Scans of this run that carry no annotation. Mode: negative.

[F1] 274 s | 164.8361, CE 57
strong (>30%): 164.8364
medium (5-30%): 52.7125 59.8271 71.7642 78.2221 107.8074 109.2420 110.9727 115.5269 116.9956 120.6159 156.6926
weak (<5%): 58.6582

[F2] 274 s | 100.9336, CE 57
strong (>30%): 52.6959 79.3333 83.9953

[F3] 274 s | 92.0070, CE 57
strong (>30%): 60.7693

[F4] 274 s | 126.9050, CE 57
strong (>30%): 126.9049
weak (<5%): 126.8764 126.9287

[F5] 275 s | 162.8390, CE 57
strong (>30%): 162.8391
medium (5-30%): 92.9956 118.9926
weak (<5%): 142.9926

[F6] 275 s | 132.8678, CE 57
strong (>30%): 132.8678
medium (5-30%): 107.3347 124.4672
weak (<5%): 91.4494 98.8050

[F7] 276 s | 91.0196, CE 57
strong (>30%): 60.4326 70.4128 70.9121 83.9905

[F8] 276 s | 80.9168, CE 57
strong (>30%): 80.9168
weak (<5%): 58.9193 61.9407

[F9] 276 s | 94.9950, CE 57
strong (>30%): 94.9950
medium (5-30%): 52.9305 76.9703

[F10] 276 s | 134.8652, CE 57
strong (>30%): 134.8653
weak (<5%): 71.4010

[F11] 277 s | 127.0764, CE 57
strong (>30%): 56.0291 127.0769

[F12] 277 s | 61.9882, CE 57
strong (>30%): 61.9882

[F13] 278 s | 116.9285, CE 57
strong (>30%): 99.9257 116.9285
medium (5-30%): 73.0295
weak (<5%): 100.9040

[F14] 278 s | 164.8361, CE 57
strong (>30%): 164.8361
weak (<5%): 53.0614 91.9059 92.9995 116.9953 121.0294

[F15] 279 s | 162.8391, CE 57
strong (>30%): 162.8391
medium (5-30%): 118.9926
weak (<5%): 92.9957 142.9925

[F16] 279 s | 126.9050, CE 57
strong (>30%): 126.9049
weak (<5%): 77.9614

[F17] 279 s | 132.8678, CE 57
strong (>30%): 132.8678
weak (<5%): 54.9175 112.9472 115.9203 130.1337

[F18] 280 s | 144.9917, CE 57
strong (>30%): 66.2593 69.6478 114.6821 115.9205

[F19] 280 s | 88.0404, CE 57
strong (>30%): 88.0404
medium (5-30%): 54.8719

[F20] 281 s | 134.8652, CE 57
strong (>30%): 134.8653
weak (<5%): 74.9260 83.9934 89.9571 104.9232 108.0397

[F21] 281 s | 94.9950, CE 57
strong (>30%): 94.9950
medium (5-30%): 76.9703

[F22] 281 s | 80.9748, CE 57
strong (>30%): 62.2582

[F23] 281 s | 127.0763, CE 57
strong (>30%): 126.9049
weak (<5%): 126.8807 126.9273 127.0763

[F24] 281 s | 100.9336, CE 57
strong (>30%): 72.0318 100.9334

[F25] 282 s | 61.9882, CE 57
strong (>30%): 61.9882

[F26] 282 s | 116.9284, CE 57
strong (>30%): 99.9258 116.9286
medium (5-30%): 73.0295
weak (<5%): 51.9767 53.0443 74.0961

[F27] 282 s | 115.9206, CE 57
strong (>30%): 99.9254 115.9205
medium (5-30%): 109.8938

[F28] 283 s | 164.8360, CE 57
strong (>30%): 164.8360
weak (<5%): 63.9432 78.0752 91.9380 96.9696 102.1309

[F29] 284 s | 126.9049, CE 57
strong (>30%): 126.9049
weak (<5%): 77.9902

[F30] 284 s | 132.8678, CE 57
strong (>30%): 132.8678
weak (<5%): 91.0594 92.9698 93.1139 115.9213 119.9609 122.9374

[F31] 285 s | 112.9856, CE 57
strong (>30%): 68.9957
weak (<5%): 112.9856

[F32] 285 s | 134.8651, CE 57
strong (>30%): 92.0254 134.8652
medium (5-30%): 65.0144
weak (<5%): 69.0310

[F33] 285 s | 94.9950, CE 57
strong (>30%): 94.9950
medium (5-30%): 68.7581

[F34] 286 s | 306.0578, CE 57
strong (>30%): 61.9882
weak (<5%): 55.3790 62.0581 63.2624 78.0975 89.8026 140.7492 185.5840 237.3838

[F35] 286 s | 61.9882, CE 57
strong (>30%): 61.9882

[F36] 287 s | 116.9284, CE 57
strong (>30%): 99.9258 116.9285
medium (5-30%): 73.0295

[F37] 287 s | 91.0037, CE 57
strong (>30%): 87.5458

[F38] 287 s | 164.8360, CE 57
strong (>30%): 164.8360
weak (<5%): 78.9588 104.1258

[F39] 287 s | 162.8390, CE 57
strong (>30%): 162.8391
medium (5-30%): 118.9924
weak (<5%): 51.9205 64.8892 92.9957 104.9172 142.9936

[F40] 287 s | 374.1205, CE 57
strong (>30%): 88.0404 130.0509
medium (5-30%): 69.9875 168.1366

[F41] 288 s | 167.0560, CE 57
strong (>30%): 123.0563
medium (5-30%): 50.3539 71.2051 118.4345 156.7202

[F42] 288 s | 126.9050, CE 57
strong (>30%): 126.9049
weak (<5%): 96.0119 104.9227

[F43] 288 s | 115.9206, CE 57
strong (>30%): 99.9259 115.9206
medium (5-30%): 98.0250

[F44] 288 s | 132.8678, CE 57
strong (>30%): 132.8678
weak (<5%): 67.0430 71.0854 115.9205

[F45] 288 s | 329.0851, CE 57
strong (>30%): 61.9882
medium (5-30%): 78.4947 99.9708 120.2781 171.3964 173.2994 210.5678 221.6748 306.7595

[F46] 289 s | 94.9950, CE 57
strong (>30%): 94.9950
medium (5-30%): 69.7322 92.4437

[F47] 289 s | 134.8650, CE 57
strong (>30%): 92.0254
medium (5-30%): 65.0144 66.0097
weak (<5%): 133.0156 134.8652

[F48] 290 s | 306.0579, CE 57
strong (>30%): 61.9882

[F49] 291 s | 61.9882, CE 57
strong (>30%): 61.9882

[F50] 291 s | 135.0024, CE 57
strong (>30%): 92.0254
medium (5-30%): 65.0145 66.0096
weak (<5%): 133.0153

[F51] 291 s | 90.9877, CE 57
strong (>30%): 52.0467 53.9453 55.0495 58.9616 59.8985 62.0239 66.8905 78.0297 82.8913

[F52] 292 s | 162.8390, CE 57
strong (>30%): 162.8389
medium (5-30%): 92.9956 118.9925 142.9927

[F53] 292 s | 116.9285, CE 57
strong (>30%): 99.9258 116.9285
medium (5-30%): 73.0294
weak (<5%): 104.9258

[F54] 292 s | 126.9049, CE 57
strong (>30%): 126.9049
weak (<5%): 81.0713

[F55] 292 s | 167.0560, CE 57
strong (>30%): 123.0563
medium (5-30%): 55.1814 55.5247 61.2006 62.4225 68.9959 72.4590 75.7271 83.3690 107.6945 124.5273

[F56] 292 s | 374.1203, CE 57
strong (>30%): 88.0403 130.0509

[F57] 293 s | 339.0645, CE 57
strong (>30%): 94.9950
medium (5-30%): 58.1096 65.3519 186.0546 231.7786

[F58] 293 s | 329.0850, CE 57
strong (>30%): 61.9882
medium (5-30%): 104.9249 303.9452
weak (<5%): 165.1614

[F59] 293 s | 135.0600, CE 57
strong (>30%): 92.0254
medium (5-30%): 65.0144 66.0097
weak (<5%): 133.0153

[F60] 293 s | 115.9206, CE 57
strong (>30%): 99.9259 115.9205
medium (5-30%): 72.7135 99.3603 107.4404 110.2481 112.4413

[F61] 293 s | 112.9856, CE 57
strong (>30%): 68.9957
weak (<5%): 112.9855

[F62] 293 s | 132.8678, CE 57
strong (>30%): 132.8678
medium (5-30%): 66.0097 115.9204

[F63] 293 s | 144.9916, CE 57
strong (>30%): 69.9768 104.9948 115.9206

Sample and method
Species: Homo sapiens; Rickettsia parkeri
Instrument: Thermo Q Exactive HF hybrid Orbitrap
Preparation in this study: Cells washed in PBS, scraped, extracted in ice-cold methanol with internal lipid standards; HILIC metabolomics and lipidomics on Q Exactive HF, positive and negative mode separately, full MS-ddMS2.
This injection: time: 4 days; material: A549 cells; treatment: Rickettsia parkeri infection; strain: A549; genotype: Rickettsia parkeri & human
Title: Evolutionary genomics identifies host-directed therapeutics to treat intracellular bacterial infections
